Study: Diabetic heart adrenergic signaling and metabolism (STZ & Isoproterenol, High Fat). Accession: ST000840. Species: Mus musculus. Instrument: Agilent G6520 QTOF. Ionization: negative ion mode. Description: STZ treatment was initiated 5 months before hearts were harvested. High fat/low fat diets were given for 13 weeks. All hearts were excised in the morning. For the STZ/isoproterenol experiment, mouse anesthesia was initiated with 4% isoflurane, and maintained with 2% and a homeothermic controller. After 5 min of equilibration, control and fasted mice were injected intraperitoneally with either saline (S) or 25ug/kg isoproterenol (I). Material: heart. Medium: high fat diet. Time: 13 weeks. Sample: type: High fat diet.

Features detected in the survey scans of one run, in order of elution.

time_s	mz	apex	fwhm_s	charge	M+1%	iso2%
963	122.971	1.2e3	16	-	-	-
963	234.918	8.6e2	22	-	-	-
963	156.938	8.3e2	17	-	-	-
964	366.006	8.7e2	17	-	-	-
966	198.950	1.7e3	36	-	-	-
966	274.051	1.2e3	9	-	-	-
967	449.280	8.8e2	104	-	-	-
970	274.048	1.2e3	10	-	-	-
971	714.151	1.7e3	14	1	44	-
971	145.059	8.7e2	7	-	-	-
972	210.924	1.1e3	31	-	-	-
972	248.967	8.7e2	6	-	-	-
972	449.285	8.7e2	10	-	-	-
974	134.892	1.3e3	92	-	-	-
975	329.079	8.3e2	7	-	-	-
976	318.070	8.3e2	18	-	-	-
976	435.272	8.2e2	41	-	-	-
977	116.959	1.3e3	59	-	-	-
978	177.965	8.8e2	14	-	-	-
979	916.447	8.4e2	13	1	73	-
980	174.952	9.1e2	39	-	-	-
980	501.254	8.7e2	26	-	-	-
981	78.958	2.8e3	14	-	-	-
981	161.992	9.0e2	13	-	-	-
982	603.949	1.5e3	179	-	-	-
983	916.953	8.3e2	11	2	73	-
984	345.083	1.6e3	97	-	-	-
986	194.903	9.8e2	23	-	-	-
987	325.019	2.0e3	103	-	-	-
988	247.037	2.0e3	165	-	-	-
988	515.276	9.0e2	12	-	-	-
994	461.271	1.4e3	15	-	-	-
995	503.268	9.7e2	52	-	-	-
996	248.968	9.1e2	15	-	-	-
999	327.017	1.0e3	65	-	-	-
1001	515.279	9.9e2	25	-	-	-
1001	715.153	9.1e2	16	-	-	-
1002	603.950	1.6e3	223	-	-	-
1003	214.910	8.8e2	26	-	-	-
1004	714.154	2.5e3	18	-	-	-
1006	256.232	1.2e3	52	-	-	-
1006	214.911	9.6e2	15	-	-	-
1007	210.925	1.5e3	35	-	-	-
1007	198.950	1.2e3	19	-	-	-
1008	274.048	1.2e3	41	-	-	-
1009	194.906	1.1e3	6	-	-	-
1010	134.894	1.2e3	8	-	-	-
1010	447.264	9.9e2	8	-	-	-
1011	501.257	8.4e2	35	-	-	-
1012	196.902	1.2e3	22	-	-	-
1014	938.984	9.7e2	510	-	-	-
1015	194.904	1.2e3	6	-	-	-
1015	513.290	8.3e2	18	-	-	-
1015	155.943	8.2e2	71	-	-	-
1018	134.891	1.1e3	74	-	-	-
1020	287.906	1.2e3	48	-	-	-
1023	194.908	1.2e3	13	-	-	-
1024	470.248	9.7e2	46	-	-	-
1025	327.014	8.9e2	5	-	-	-
1030	364.883	8.6e2	21	-	-	-
1030	339.028	8.3e2	41	-	-	-
1032	283.261	2.5e3	7	-	-	-
1032	174.952	9.7e2	44	-	-	-
1033	196.900	1.2e3	19	-	-	-
1033	515.275	8.4e2	39	-	-	-
1035	325.017	1.7e3	105	-	-	-
1035	959.957	1.0e3	54	-	-	-
1038	1112.966	1.1e3	384	-	-	-
1038	463.262	8.5e2	34	-	-	-
1041	408.273	8.1e2	46	-	-	-
1042	194.904	1.2e3	20	-	-	-
1046	447.265	1.3e3	115	-	-	-
1046	488.271	8.8e2	7	-	-	-
1048	463.267	8.4e2	14	-	-	-
1051	196.899	1.3e3	9	-	-	-
1051	473.269	8.2e2	27	-	-	-
1052	463.260	1.0e3	9	-	-	-
1052	327.015	9.6e2	36	-	-	-
1055	503.265	1.1e3	89	-	-	-
1055	434.290	1.1e3	73	-	-	-
1055	257.920	8.8e2	24	-	-	-
1055	470.248	8.5e2	48	-	-	-
1056	461.265	1.6e3	142	-	-	-
1056	194.908	1.1e3	8	-	-	-
1056	336.891	9.8e2	39	-	-	-
1058	201.022	9.8e2	12	-	-	-
1060	122.966	1.4e3	96	-	-	-
1060	274.047	1.3e3	55	-	-	-
1061	501.258	8.5e2	43	-	-	-
1062	390.246	9.6e2	93	-	-	-
1064	435.273	9.0e2	134	-	-	-
1068	229.078	1.1e3	8	-	-	-
1070	828.976	1.7e3	427	-	-	-
1070	156.941	1.4e3	97	-	-	-
1070	272.878	8.1e2	8	-	-	-
1071	461.263	1.8e3	32	-	-	-
1073	282.247	1.1e3	122	-	-	-
1074	581.357	8.9e2	62	-	-	-
1075	248.968	8.8e2	77	-	-	-
1078	249.028	8.7e2	16	-	-	-
1080	463.263	1.1e3	24	-	-	-
1080	209.930	8.3e2	43	-	-	-
1082	116.954	1.5e3	47	-	-	-
1083	217.079	1.8e3	17	-	-	-
1084	693.960	8.4e2	118	-	-	-
1085	434.288	1.1e3	68	-	-	-
1086	214.910	1.8e3	114	-	-	-
1087	203.064	1.3e3	20	-	-	-
1087	447.269	1.1e3	8	-	-	-
1089	433.288	3.2e3	272	-	-	-
1090	229.078	2.2e3	34	1	15	-
1090	336.889	9.2e2	21	-	-	-
1093	210.927	2.6e3	116	-	-	-
1093	366.879	1.0e3	56	-	-	-
1093	239.030	9.8e2	15	-	-	-
1093	304.054	8.3e2	13	-	-	-
1094	959.955	1.1e3	66	-	-	-
1094	174.952	1.1e3	30	-	-	-
1096	304.059	9.0e2	19	-	-	-
1097	336.894	1.2e3	27	-	-	-
1098	234.918	3.3e3	121	-	-	-
1098	257.919	8.4e2	10	-	-	-
1099	252.050	4.1e3	9	-	-	-
1099	253.046	3.6e3	9	1	17	-
1099	390.242	9.5e2	15	-	-	-
1099	463.026	9.1e2	12	-	-	-
1100	501.255	8.3e2	16	-	-	-
1102	292.886	2.9e3	100	-	-	-
1103	231.094	1.2e3	20	-	-	-
1103	243.092	8.6e2	17	-	-	-
1103	352.076	8.5e2	8	-	-	-
1104	253.043	3.2e3	14	-	-	-
1104	287.906	1.7e3	83	-	-	-
1105	364.882	1.8e3	57	-	-	-
1105	272.877	9.1e2	28	-	-	-
1106	247.038	1.1e3	10	-	-	-
1107	177.031	1.1e3	20	-	-	-
1107	274.876	9.3e2	22	-	-	-
1108	340.052	1.3e3	19	-	-	-
1108	256.231	1.1e3	84	-	-	-
1109	268.896	1.1e3	115	-	-	-
1110	449.277	1.0e3	9	-	-	-
1111	288.904	4.3e3	113	-	-	-
1111	196.900	1.6e3	88	-	-	-
1112	245.109	1.9e3	17	-	-	-
1112	310.896	1.9e3	95	-	-	-
1112	357.102	1.1e3	5	-	-	-
1112	243.096	1.0e3	9	-	-	-
1114	233.920	3.7e3	115	-	-	-
1114	463.262	9.2e2	21	-	-	-
1115	287.905	1.5e3	28	-	-	-
1118	449.282	1.3e3	152	-	-	-
1118	247.037	1.0e3	27	-	-	-
1119	407.273	2.8e3	230	1	30	-
1119	245.998	9.4e2	9	-	-	-
1120	377.129	1.0e3	9	-	-	-
1121	194.902	1.2e3	6	-	-	-
1122	447.268	1.0e3	22	-	-	-
1122	155.943	9.3e2	95	-	-	-
1123	581.255	1.0e3	30	-	-	-
1124	231.062	3.0e3	9	-	-	-
1124	233.071	1.8e3	16	-	-	-
1126	188.052	3.5e3	8	-	-	-
1126	256.233	9.5e2	14	-	-	-
1126	145.058	9.4e2	11	-	-	-
1127	205.069	1.2e3	5	-	-	-
1128	71.013	2.2e3	10	-	-	-
1128	309.094	1.6e3	15	-	-	-
1128	256.231	1.1e3	85	-	-	-
1129	218.063	4.4e3	9	1	25	-
1129	115.002	2.8e3	12	-	-	-
1130	205.065	1.0e3	10	-	-	-
1130	635.107	8.2e2	8	-	-	-
1131	203.057	2.1e3	6	-	-	-
1131	322.039	1.4e3	12	-	-	-
1132	156.027	1.3e3	11	-	-	-
1132	116.953	1.1e3	7	-	-	-
1132	156.942	1.1e3	19	-	-	-
1133	114.017	2.0e3	7	-	-	-
1133	88.039	1.7e3	9	-	-	-
1133	174.952	1.2e3	19	-	-	-
1133	176.041	1.1e3	17	-	-	-
1135	629.116	2.6e3	7	-	-	-
1135	112.044	1.2e3	7	-	-	-
1136	628.044	4.2e3	9	-	-	-
1136	644.017	2.3e3	10	1	24	15
1136	309.097	9.2e2	7	-	-	-
1137	204.046	3.8e3	4	-	-	-
1137	189.059	1.3e3	11	-	-	-
1137	434.290	1.0e3	60	-	-	-
1137	200.052	9.3e2	7	-	-	-
1138	161.043	1.5e3	8	-	-	-
1138	449.283	1.1e3	52	-	-	-
1138	282.244	1.0e3	21	-	-	-
1139	145.048	2.1e3	7	-	-	-
1139	477.067	1.7e3	9	-	-	-
1139	395.038	1.1e3	9	-	-	-
1140	82.065	2.6e3	6	-	-	-
1140	379.063	1.8e3	11	-	-	-
1140	457.051	1.1e3	8	-	-	-
